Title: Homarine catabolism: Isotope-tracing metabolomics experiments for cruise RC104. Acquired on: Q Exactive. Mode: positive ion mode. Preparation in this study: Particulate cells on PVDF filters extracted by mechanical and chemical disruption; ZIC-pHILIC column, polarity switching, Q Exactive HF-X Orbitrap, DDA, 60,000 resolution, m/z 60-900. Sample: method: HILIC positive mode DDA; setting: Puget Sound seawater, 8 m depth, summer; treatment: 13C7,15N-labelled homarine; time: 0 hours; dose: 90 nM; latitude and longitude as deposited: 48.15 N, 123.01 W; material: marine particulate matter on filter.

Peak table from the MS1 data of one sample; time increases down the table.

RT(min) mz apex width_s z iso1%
4.82 162.055 7.1e3 38 - -
4.82 170.154 6.9e3 160 - -
4.82 217.107 6.7e3 16 - -
4.84 162.907 7.7e3 180 - -
4.94 120.102 1.1e4 23 - -
4.94 212.033 9.4e3 153 - -
4.94 193.095 6.8e3 136 - -
4.94 207.059 6.6e3 42 - -
4.96 141.113 2.6e4 32 - -
4.99 269.101 1.4e4 38 - -
4.99 143.081 1.1e4 22 - -
5.03 354.336 6.7e3 72 - -
5.08 148.096 8.7e3 28 - -
5.08 174.185 8.3e3 122 - -
5.11 129.139 9.1e3 83 - -
5.11 129.102 7.8e3 77 - -
5.11 232.963 7.1e3 69 - -
5.13 347.149 1.0e4 32 - -
5.13 158.044 8.9e3 28 - -
5.13 136.091 7.8e3 17 - -
5.15 148.993 2.7e4 69 - -
5.15 192.944 2.6e4 49 - -
5.15 319.054 2.5e4 75 - -
5.15 349.144 2.1e4 26 - -
5.15 146.064 1.3e4 26 - -
5.15 208.918 1.0e4 41 - -
5.15 293.896 8.5e3 54 - -
5.15 148.097 8.1e3 18 - -
5.15 240.170 7.7e3 169 - -
5.15 427.108 6.8e3 47 - -
5.18 119.035 3.9e4 26 - -
5.18 209.052 2.3e4 52 - -
5.18 300.998 1.0e4 50 - -
5.18 284.295 8.2e3 77 - -
5.18 68.050 7.6e3 38 - -
5.18 170.129 7.3e3 214 - -
5.18 109.051 6.7e3 29 - -
5.20 123.941 2.5e4 52 - -
5.20 160.062 1.5e4 26 - -
5.20 168.025 1.1e4 52 - -
5.20 131.043 9.7e3 41 - -
5.20 374.193 8.9e3 22 - -
5.23 136.473 1.2e4 18 - -
5.23 135.652 1.2e4 23 - -
5.23 473.396 6.8e3 26 - -
5.25 163.075 7.3e3 90 - -
5.28 277.922 1.4e4 51 - -
5.28 190.050 1.0e4 80 - -
5.28 216.020 8.3e3 34 - -
5.35 174.112 1.2e4 49 - -
5.35 362.899 7.2e3 32 - -
5.35 300.155 6.6e3 34 - -
5.37 184.043 1.2e4 23 - -
5.40 129.066 1.4e4 39 - -
5.40 313.143 9.2e3 206 - -
5.40 104.107 8.8e3 66 - -
5.40 184.181 7.2e3 215 - -
5.42 116.107 1.4e4 34 - -
5.45 230.059 3.0e4 35 - -
5.45 272.258 7.2e3 197 - -
5.45 245.095 6.7e3 31 - -
5.47 109.076 6.8e3 129 - -
5.52 145.078 3.6e4 7 - -
5.54 260.168 1.4e4 45 - -
5.54 196.083 1.4e4 16 - -
5.54 347.305 7.0e3 44 - -
5.57 404.032 1.4e4 44 - -
5.57 176.128 7.4e3 12 - -
5.57 171.138 6.9e3 30 - -
5.59 199.111 2.5e4 7 - -
5.59 304.223 1.0e4 47 - -
5.59 95.050 9.6e3 32 - -
5.59 202.216 7.9e3 56 - -
5.59 181.170 7.8e3 19 - -
5.59 217.107 6.9e3 37 - -
5.62 493.327 1.0e4 93 - -
5.64 144.065 7.5e3 47 - -
5.64 149.013 7.0e3 74 - -
5.67 186.196 6.9e3 30 - -
5.74 175.108 8.1e3 59 - -
5.74 304.248 6.9e3 117 - -
5.74 225.029 6.8e3 47 - -
5.74 170.154 6.7e3 28 - -
5.76 157.170 1.6e4 84 - -
5.76 396.395 8.3e3 113 - -
5.76 150.027 7.4e3 6 - -
5.79 196.083 3.2e4 14 - -
5.79 138.023 1.1e4 42 - -
5.79 131.162 6.6e3 10 - -
5.81 427.389 7.1e3 41 - -
5.83 236.073 1.0e4 29 - -
5.83 60.058 7.5e3 24 - -
5.86 84.058 3.6e4 198 - -
5.88 171.080 1.7e4 18 - -
5.88 96.064 8.3e3 241 - -
5.91 220.118 1.8e4 37 - -
5.93 134.118 2.1e4 33 - -
5.93 384.403 1.4e4 182 - -
5.93 192.009 1.3e4 20 - -
5.93 166.072 1.0e4 64 - -
5.93 225.196 8.0e3 44 - -
5.93 394.352 7.1e3 20 - -
5.95 84.058 3.9e4 10 - -
5.95 147.959 1.3e4 70 - -
5.95 215.089 1.0e4 11 - -
5.95 215.106 9.7e3 21 - -
5.95 213.094 9.6e3 23 - -
5.95 344.299 8.5e3 81 - -
5.95 227.139 7.1e3 24 - -
5.97 253.118 8.0e3 23 - -
6.00 324.217 1.2e4 67 - -
6.00 330.264 9.0e3 17 - -
6.00 211.169 8.8e3 79 - -
6.00 399.358 8.1e3 67 - -
6.00 259.169 8.0e3 169 - -
6.00 99.092 7.0e3 15 - -
6.02 436.342 1.4e4 47 - -
6.02 135.102 1.3e4 46 - -
6.02 269.161 1.1e4 73 - -
6.02 153.051 1.0e4 26 - -
6.02 158.154 9.9e3 175 - -
6.02 86.097 9.9e3 13 - -
6.02 206.190 7.9e3 20 - -
6.02 159.121 7.2e3 14 - -
6.04 246.145 1.8e4 132 - -
6.04 138.035 1.3e4 22 - -
6.04 278.202 9.7e3 48 - -
6.04 108.068 8.5e3 186 - -
6.04 246.242 8.2e3 12 - -
6.04 172.169 8.2e3 40 - -
6.07 160.037 3.9e4 22 - -
6.07 138.024 3.1e4 10 - -
6.07 242.222 2.6e4 117 - -
6.07 138.073 1.6e4 12 - -
6.07 138.079 1.6e4 17 - -
6.07 110.060 1.3e4 23 - -
6.07 138.029 1.2e4 12 - -
6.07 124.095 1.1e4 44 - -
6.07 211.978 8.2e3 21 - -
6.07 131.162 7.8e3 10 - -
6.07 68.050 7.5e3 52 - -
6.09 138.084 3.1e4 15 - -
6.09 60.045 2.4e4 23 - -
6.09 143.072 2.0e4 21 - -
6.09 158.096 1.4e4 25 - -
6.09 262.144 1.3e4 36 - -
6.09 176.143 1.1e4 115 - -
6.09 106.972 9.8e3 32 - -
6.09 100.079 8.7e3 21 - -
6.09 316.284 8.6e3 91 - -
6.09 125.090 8.1e3 83 - -
6.09 176.128 8.0e3 26 - -
6.09 216.066 7.0e3 18 - -
6.12 162.076 1.4e4 45 - -
6.12 215.089 1.1e4 17 - -
6.12 187.126 1.0e4 108 - -
6.12 133.076 7.4e3 27 - -
6.12 101.079 7.2e3 95 - -
6.14 101.083 2.8e4 28 - -
6.14 91.042 1.7e4 54 - -
6.14 126.066 1.4e4 100 - -
6.14 79.042 9.2e3 39 - -
6.14 240.171 9.1e3 63 - -
6.14 82.014 7.6e3 33 - -
6.16 196.004 3.6e4 23 - -
6.16 178.123 2.3e4 193 - -
6.16 204.129 2.0e4 25 - -
6.16 219.080 1.7e4 25 - -
6.16 148.080 1.7e4 32 - -
6.16 60.058 1.3e4 12 - -
6.16 229.199 1.1e4 51 - -
6.16 298.151 1.0e4 42 - -
6.16 140.107 8.8e3 87 - -
6.16 222.112 8.7e3 22 - -
6.16 212.074 8.0e3 32 - -
6.16 475.297 7.9e3 240 - -
6.16 306.181 7.2e3 52 - -
6.18 93.058 3.2e4 18 - -
6.18 142.062 2.2e4 22 - -
6.18 78.034 1.5e4 25 - -
6.18 428.275 1.2e4 89 - -
6.18 181.170 9.8e3 38 - -
6.18 294.206 9.6e3 36 - -
6.18 229.191 8.8e3 56 - -
6.18 188.128 8.3e3 77 - -
6.18 399.394 7.9e3 60 - -
6.18 312.229 7.5e3 43 - -
6.18 289.175 6.9e3 15 - -
6.18 92.050 6.8e3 8 - -
6.20 195.123 2.2e4 32 - -
6.20 83.056 1.5e4 8 - -
6.20 132.065 1.0e4 32 - -
6.20 138.080 9.5e3 20 - -
6.20 213.094 7.9e3 40 - -
6.23 240.142 3.4e4 194 - -
6.23 138.086 2.0e4 23 - -
6.23 83.066 1.9e4 18 - -
6.23 520.355 1.4e4 52 - -
6.23 371.326 1.3e4 92 - -
6.23 275.175 1.2e4 161 - -
6.23 392.287 1.1e4 47 - -
6.23 131.118 1.1e4 73 - -
6.23 190.050 1.0e4 18 - -
6.23 680.480 1.0e4 57 - -
6.23 126.078 9.3e3 103 - -
6.25 178.090 2.0e4 28 - -
6.25 93.058 1.8e4 11 - -
6.25 196.083 1.3e4 7 - -
6.25 216.066 9.4e3 30 - -
6.25 253.118 8.5e3 56 - -
6.25 156.138 8.1e3 50 - -
6.27 235.080 1.2e4 305 - -
6.27 367.332 8.5e3 113 - -
6.27 193.095 8.3e3 36 - -
6.27 212.033 7.7e3 21 - -
6.27 354.336 7.5e3 33 - -
6.30 168.088 2.2e4 27 - -
6.30 400.244 1.3e4 24 - -
6.30 352.047 9.7e3 34 - -
6.30 215.089 9.2e3 13 - -
6.30 180.952 7.8e3 37 - -
6.30 189.123 6.9e3 18 - -
6.32 144.081 1.0e4 41 - -
6.32 159.121 9.3e3 20 - -
6.32 132.056 9.0e3 84 - -
6.32 217.159 7.6e3 74 - -
6.32 240.232 7.1e3 193 - -
6.32 228.123 7.1e3 55 - -
6.34 332.185 1.2e4 268 - -
6.34 258.929 1.1e4 21 - -
6.34 244.191 9.6e3 81 - -
6.34 138.027 9.2e3 17 - -
6.34 87.056 8.4e3 34 - -
6.34 102.067 8.2e3 45 - -
6.37 103.055 2.6e4 34 - -
6.37 315.300 1.5e4 203 - -
6.37 151.087 9.9e3 48 - -
6.37 210.050 9.7e3 34 - -
6.37 167.083 7.0e3 27 - -
6.37 165.062 7.0e3 26 - -
6.37 121.078 6.9e3 9 - -
6.39 225.937 1.7e4 30 - -
6.39 278.211 1.3e4 99 - -
6.39 253.093 1.3e4 27 - -
6.39 275.075 1.1e4 40 - -
6.39 171.138 7.5e3 11 - -
6.39 330.060 6.7e3 30 - -
6.39 209.165 6.6e3 30 - -
6.41 137.107 1.5e4 42 - -
6.41 313.175 1.4e4 122 - -
6.41 181.986 1.4e4 24 - -
6.41 83.056 1.3e4 22 - -
6.41 93.022 8.6e3 147 - -
6.41 420.331 7.5e3 21 - -
6.41 304.284 6.9e3 59 - -
6.44 94.546 2.2e4 37 - -
6.44 138.476 1.7e4 16 - -
6.46 107.049 8.5e3 33 - -
6.46 190.144 7.1e3 22 - -
6.49 218.139 1.7e4 31 - -
6.49 127.125 8.0e3 25 - -
6.51 128.131 3.5e4 27 - -
6.51 140.011 9.0e3 56 - -
6.51 170.129 8.1e3 76 - -
6.51 103.051 7.1e3 15 - -
6.54 227.175 2.1e4 7 - -
6.54 182.102 2.0e4 23 - -
6.54 145.097 1.7e4 6 - -
6.54 202.216 8.9e3 31 - -
6.54 344.299 8.5e3 33 - -
6.54 237.196 7.0e3 33 - -
6.56 268.154 7.3e3 60 - -
6.58 192.123 2.0e4 28 - -
6.58 173.130 9.0e3 23 - -
6.58 396.394 7.3e3 76 - -
6.58 371.363 7.0e3 14 - -
6.61 215.089 1.1e4 43 - -
6.61 165.076 1.1e4 28 - -
6.63 175.108 1.4e4 39 - -
6.63 210.134 8.3e3 52 - -
6.66 147.080 7.3e3 59 - -
6.71 105.070 9.2e3 19 - -
6.73 230.059 2.5e4 41 - -
6.73 99.092 8.8e3 81 - -
6.78 245.149 2.3e4 36 - -
6.78 227.139 7.7e3 61 - -
6.83 94.546 2.6e4 13 - -
6.83 142.086 1.2e4 75 - -
6.83 226.211 8.6e3 72 - -
6.85 95.050 1.1e4 33 - -
6.85 115.557 7.2e3 19 - -
6.85 204.123 7.1e3 41 - -
6.88 162.112 1.4e4 18 - -
6.88 212.074 8.9e3 84 - -
6.90 237.196 7.8e3 28 - -
6.90 131.082 7.1e3 24 - -
6.92 216.044 1.2e4 38 - -
6.92 708.511 7.0e3 36 - -
6.95 144.927 3.7e4 88 - -
6.95 216.096 9.2e3 68 - -
6.95 165.064 7.1e3 18 - -
6.95 186.196 6.7e3 39 - -
6.98 110.035 1.1e4 20 - -
7.00 198.099 1.6e4 25 - -
7.00 95.049 1.1e4 9 - -
7.00 200.054 7.8e3 22 - -
7.02 138.043 4.1e4 24 - -
7.02 175.002 3.5e4 24 - -
7.02 201.052 9.2e3 30 - -
7.02 119.035 7.8e3 25 - -
7.02 227.102 7.8e3 37 - -
7.02 183.101 7.0e3 16 - -
7.04 84.058 2.9e4 12 - -
7.04 240.109 1.3e4 27 - -
7.04 148.097 7.8e3 12 - -
7.07 150.077 4.2e4 21 - -
7.07 95.050 1.1e4 12 - -
7.07 154.072 6.9e3 17 - -
7.09 139.073 2.6e4 15 - -
7.09 202.918 1.1e4 46 - -
7.12 157.083 1.6e4 21 - -
7.12 250.080 1.4e4 26 - -
7.12 340.029 7.5e3 17 - -
7.12 231.929 7.2e3 61 - -
7.12 211.169 7.1e3 37 - -
7.12 116.002 7.1e3 21 - -
7.12 96.958 6.7e3 28 - -
7.14 78.956 1.7e4 128 - -
7.14 117.066 1.0e4 27 - -
7.14 60.058 7.4e3 34 - -
7.17 218.102 1.2e4 18 - -
7.17 195.122 1.1e4 25 - -
7.19 196.064 1.7e4 20 - -
7.21 168.946 9.5e3 68 - -
7.23 109.076 3.2e4 28 - -
7.23 84.058 3.2e4 10 - -
7.23 256.059 1.0e4 66 - -
7.23 131.162 8.0e3 59 - -
7.23 330.264 7.7e3 78 - -
7.23 153.051 7.1e3 67 - -
7.25 128.143 7.0e3 31 - -
7.25 317.078 7.0e3 37 - -
7.28 165.063 8.9e3 28 - -
7.28 60.058 8.3e3 10 - -
7.28 168.025 7.0e3 73 - -
7.30 76.081 1.5e4 6 - -
7.30 83.066 1.4e4 47 - -
7.30 229.122 1.3e4 22 - -
7.30 104.107 1.2e4 22 - -
7.30 133.099 1.0e4 29 - -
7.30 222.112 8.6e3 16 - -
7.30 147.959 7.7e3 55 - -
7.33 111.039 1.6e4 51 - -
7.33 161.999 1.2e4 25 - -
7.33 270.121 1.1e4 29 - -
7.33 95.049 1.1e4 14 - -
7.33 206.046 9.9e3 19 - -
7.33 158.986 9.7e3 62 - -
7.33 164.981 9.0e3 49 - -
7.33 197.092 8.6e3 45 - -
7.33 215.088 8.3e3 29 - -
7.35 128.070 3.3e4 16 - -
7.35 150.112 1.2e4 30 - -
7.35 85.051 1.1e4 20 - -
7.35 258.279 7.7e3 9 - -
7.35 227.175 7.0e3 11 - -
7.37 151.144 3.0e4 13 - -
7.37 142.054 8.5e3 52 - -
7.37 162.929 8.2e3 52 - -
7.37 198.124 7.2e3 8 - -
7.37 241.082 7.1e3 14 - -
7.37 73.085 6.9e3 14 - -
7.39 283.129 3.7e4 25 - -
7.39 286.141 1.8e4 20 - -
7.39 77.073 1.8e4 18 - -
7.39 340.155 1.5e4 21 - -
7.39 251.102 1.4e4 27 - -
7.39 198.112 1.1e4 39 - -
7.39 208.097 1.0e4 19 - -
7.39 145.098 8.6e3 25 - -
7.39 156.102 7.9e3 7 - -
7.42 62.982 3.8e4 125 - -
7.42 226.107 1.1e4 34 - -
7.42 361.160 1.1e4 30 - -
7.42 232.963 1.0e4 48 - -
7.42 157.028 9.6e3 55 - -
7.42 269.113 8.9e3 20 - -
7.42 311.141 7.7e3 11 - -
7.42 186.060 6.7e3 7 - -
7.44 94.546 3.9e4 41 - -
7.44 235.090 1.5e4 23 - -
7.44 234.056 1.1e4 28 - -
7.44 116.107 1.0e4 80 - -
7.44 202.921 8.9e3 45 - -
7.44 203.956 8.6e3 59 - -
7.44 338.160 8.3e3 17 - -
7.44 121.973 7.6e3 29 - -
7.44 277.151 7.4e3 6 - -
7.44 158.117 6.7e3 24 - -
7.47 181.163 7.8e3 72 - -
